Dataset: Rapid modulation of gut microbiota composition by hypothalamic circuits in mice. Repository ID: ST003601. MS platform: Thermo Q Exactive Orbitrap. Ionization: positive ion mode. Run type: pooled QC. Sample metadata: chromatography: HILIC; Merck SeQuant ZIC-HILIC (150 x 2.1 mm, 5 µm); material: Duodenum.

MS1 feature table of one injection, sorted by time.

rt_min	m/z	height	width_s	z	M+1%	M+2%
10.85	106.951	1.5e5	29	-	-	-
10.85	177.102	1.3e5	25	-	-	-
10.85	233.079	9.6e4	25	-	-	-
10.85	126.066	5.3e4	22	-	-	-
10.91	83.063	4.6e5	19	-	-	-
10.91	283.128	2.7e5	13	-	-	-
10.91	348.176	2.0e5	16	-	-	-
10.91	152.070	1.4e5	16	-	-	-
10.91	391.218	1.0e5	19	-	-	-
10.91	130.123	9.3e4	19	-	-	-
10.91	101.071	5.9e4	13	-	-	-
10.91	75.056	4.7e4	19	-	-	-
10.96	148.004	1.7e6	13	-	-	-
10.96	127.019	1.5e6	13	-	-	-
10.96	157.097	4.4e5	13	-	-	-
10.96	103.087	3.4e5	10	-	-	-
10.96	128.070	3.3e5	25	-	-	-
10.96	418.230	1.4e5	32	-	-	-
10.96	83.066	9.5e4	57	-	-	-
10.96	118.120	7.1e4	13	-	-	-
10.96	158.117	5.4e4	22	-	-	-
11.01	189.123	1.0e6	19	1	11	-
11.01	284.160	4.6e5	16	-	-	-
11.01	413.203	4.2e5	13	-	-	-
11.01	275.160	4.1e5	13	-	-	-
11.01	147.076	2.8e5	19	-	-	-
11.01	172.097	1.5e5	16	-	-	-
11.01	118.091	1.2e5	41	-	-	-
11.01	100.112	1.0e5	10	-	-	-
11.01	151.096	9.9e4	22	-	-	-
11.01	84.066	8.3e4	13	-	-	-
11.01	158.096	7.6e4	22	-	-	-
11.01	388.253	6.6e4	19	-	-	-
11.01	160.133	4.9e4	19	-	-	-
11.07	215.139	1.6e6	13	-	-	-
11.07	162.076	1.5e6	10	-	-	-
11.07	215.069	1.3e6	10	-	-	-
11.07	105.042	1.1e6	25	-	-	-
11.07	432.245	6.1e5	13	-	-	-
11.07	203.139	5.2e5	13	-	-	-
